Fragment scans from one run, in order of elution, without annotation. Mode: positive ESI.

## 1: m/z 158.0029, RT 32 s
**MAIN PEAKS [15-100%]** 78.998; 97.008; 106.992; 125.003
**OTHER PEAKS [0-15%]** 111.969

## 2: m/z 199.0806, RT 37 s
**MAIN PEAKS [15-100%]** 83.050; 95.050; 106.993; 111.045; 125.003; 125.071; 139.075; 139.087; 140.071; 153.102; 157.096; 167.081; 181.098; 182.082

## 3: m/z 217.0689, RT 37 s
**MAIN PEAKS [15-100%]** 217.069
**OTHER PEAKS [0-15%]** 82.066; 110.060; 111.044; 126.092; 130.087; 146.081; 163.987; 168.102; 172.112; 173.107; 181.097; 193.997; 199.108

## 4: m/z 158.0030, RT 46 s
**MAIN PEAKS [15-100%]** 78.998; 97.008; 106.992; 125.003
**OTHER PEAKS [0-15%]** 84.960; 98.061

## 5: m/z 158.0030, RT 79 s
**MAIN PEAKS [15-100%]** 78.998; 97.008; 106.992; 125.003
**OTHER PEAKS [0-15%]** 98.061; 99.045; 116.071; 140.071

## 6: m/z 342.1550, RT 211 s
**MAIN PEAKS [15-100%]** 80.050; 127.039; 215.107; 233.117; 243.102; 261.112; 279.124; 289.108; 307.119; 310.103; 324.108; 324.145; 325.130; 342.158

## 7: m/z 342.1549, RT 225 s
**MAIN PEAKS [15-100%]** 103.040; 117.055; 215.107; 233.117; 243.101; 247.096; 261.113; 279.124; 282.134; 289.108; 307.119; 324.109; 324.146; 325.130

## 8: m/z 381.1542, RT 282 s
**MAIN PEAKS [15-100%]** 215.107; 229.122; 243.101; 257.117; 271.133; 275.129; 299.128; 303.125; 317.139; 345.134; 349.138; 363.148; 364.139; 381.160

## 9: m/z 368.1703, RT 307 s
**MAIN PEAKS [15-100%]** 245.117; 259.133; 269.118; 273.113; 287.128; 305.139; 315.123; 315.159; 333.134; 333.170; 350.162; 351.144; 351.182; 368.168

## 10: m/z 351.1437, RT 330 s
**MAIN PEAKS [15-100%]** 157.101; 185.096; 199.112; 217.122; 227.107; 231.101; 245.117; 273.113; 287.128; 291.126; 305.138; 319.126; 333.134; 351.147

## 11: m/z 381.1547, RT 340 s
**MAIN PEAKS [15-100%]** 215.107; 229.122; 243.101; 243.138; 257.117; 275.128; 299.128; 303.124; 317.139; 335.148; 345.133; 349.135; 363.141; 381.152

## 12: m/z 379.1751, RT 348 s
**MAIN PEAKS [15-100%]** 157.101; 227.107; 241.123; 255.102; 255.138; 269.153; 297.149; 301.108; 301.144; 315.160; 343.154; 361.128; 361.167; 379.180

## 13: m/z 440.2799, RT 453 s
**MAIN PEAKS [15-100%]** 299.164; 327.160; 345.133; 345.170; 359.186; 363.143; 373.165; 387.181; 391.130; 391.181; 405.196; 423.211; 440.280
**OTHER PEAKS [0-15%]** 285.149

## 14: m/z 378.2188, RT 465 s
**MAIN PEAKS [15-100%]** 342.243; 378.221
**OTHER PEAKS [0-15%]** 214.159; 229.183; 255.137; 283.132; 297.148; 297.184; 301.143; 315.160; 332.223; 343.154; 343.191; 361.165

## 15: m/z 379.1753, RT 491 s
**MAIN PEAKS [15-100%]** 157.101; 171.117; 199.112; 213.128; 227.108; 241.123; 255.138; 259.133; 287.128; 301.144; 319.154; 361.163; 361.201; 379.174

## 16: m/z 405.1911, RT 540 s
**MAIN PEAKS [15-100%]** 107.086; 119.086; 187.111; 211.112; 225.128; 253.123; 267.138; 285.148; 295.133; 313.144; 327.159; 373.163; 387.219; 405.189

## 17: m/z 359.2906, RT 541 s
**MAIN PEAKS [15-100%]** 226.217; 240.232; 241.236; 242.239
**OTHER PEAKS [0-15%]** 81.071; 119.086; 133.101; 157.101; 239.145; 253.160; 281.155; 299.164; 341.175; 359.287

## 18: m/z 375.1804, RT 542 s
**MAIN PEAKS [15-100%]** 107.086; 157.101; 209.133; 237.128; 241.123; 255.140; 269.154; 283.134; 297.148; 315.158; 343.154; 357.170; 357.208; 375.179

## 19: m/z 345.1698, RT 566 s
**MAIN PEAKS [15-100%]** 197.132; 211.112; 225.128; 227.107; 239.107; 241.122; 253.123; 267.138; 281.118; 285.149; 313.143; 327.159; 327.196; 345.168

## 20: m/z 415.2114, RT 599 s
**MAIN PEAKS [15-100%]** 81.070; 93.070; 95.086; 97.066; 107.086; 109.065; 119.086; 121.102; 133.101; 145.102; 159.117; 161.097; 173.096; 415.208

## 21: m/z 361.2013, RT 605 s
**MAIN PEAKS [15-100%]** 95.086; 119.086; 133.101; 137.096; 171.117; 213.127; 222.976; 227.142; 269.154; 283.169; 301.180; 305.139; 329.175; 361.200

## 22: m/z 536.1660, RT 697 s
**MAIN PEAKS [15-100%]** 149.045; 167.056; 299.062; 344.977
**OTHER PEAKS [0-15%]** 91.058; 221.085; 223.064; 225.043; 239.095; 281.051; 283.031; 359.029; 415.037; 503.108

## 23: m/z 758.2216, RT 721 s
**MAIN PEAKS [15-100%]** 91.058; 149.045; 167.055; 225.043; 239.095; 299.062; 359.029; 415.036
**OTHER PEAKS [0-15%]** 221.084; 281.051; 285.011; 344.976; 355.070; 429.089

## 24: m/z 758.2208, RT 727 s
**MAIN PEAKS [15-100%]** 91.058; 149.045; 167.055; 225.042; 239.095; 299.062; 359.029
**OTHER PEAKS [0-15%]** 221.085; 281.051; 285.012; 344.976; 355.070; 415.036; 429.088

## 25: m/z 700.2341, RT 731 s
**MAIN PEAKS [15-100%]** 91.058; 167.055; 223.064; 225.043; 268.978; 285.010; 299.062; 355.070; 359.029; 371.101; 429.089
**OTHER PEAKS [0-15%]** 281.051; 303.020; 373.081

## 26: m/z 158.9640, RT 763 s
**MAIN PEAKS [15-100%]** 90.977
**OTHER PEAKS [0-15%]** 77.014; 109.040; 118.041; 132.056; 136.051

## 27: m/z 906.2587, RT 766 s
**MAIN PEAKS [15-100%]** 91.058; 149.044; 167.055; 221.085; 225.043; 226.952; 239.095; 285.010; 299.062; 355.070; 359.028; 429.089
**OTHER PEAKS [0-15%]** 341.018; 418.996

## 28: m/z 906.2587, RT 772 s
**MAIN PEAKS [15-100%]** 91.058; 149.045; 167.056; 221.085; 225.043; 226.951; 239.095; 281.052; 285.010; 299.062; 355.070; 359.028; 429.089
**OTHER PEAKS [0-15%]** 344.977

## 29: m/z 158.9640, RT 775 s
**MAIN PEAKS [15-100%]** 90.977
**OTHER PEAKS [0-15%]** 77.014; 118.040; 132.056; 136.051

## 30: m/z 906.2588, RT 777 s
**MAIN PEAKS [15-100%]** 91.058; 149.045; 167.055; 221.085; 225.043; 226.950; 239.095; 285.009; 299.062; 355.070; 359.029; 429.089
**OTHER PEAKS [0-15%]** 281.050; 418.995

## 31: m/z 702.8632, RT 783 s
**MAIN PEAKS [15-100%]** 90.977; 158.964; 226.952; 362.926
**OTHER PEAKS [0-15%]** 294.939; 430.915

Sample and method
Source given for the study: environmental samples
Mass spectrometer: Q Exactive
Preparation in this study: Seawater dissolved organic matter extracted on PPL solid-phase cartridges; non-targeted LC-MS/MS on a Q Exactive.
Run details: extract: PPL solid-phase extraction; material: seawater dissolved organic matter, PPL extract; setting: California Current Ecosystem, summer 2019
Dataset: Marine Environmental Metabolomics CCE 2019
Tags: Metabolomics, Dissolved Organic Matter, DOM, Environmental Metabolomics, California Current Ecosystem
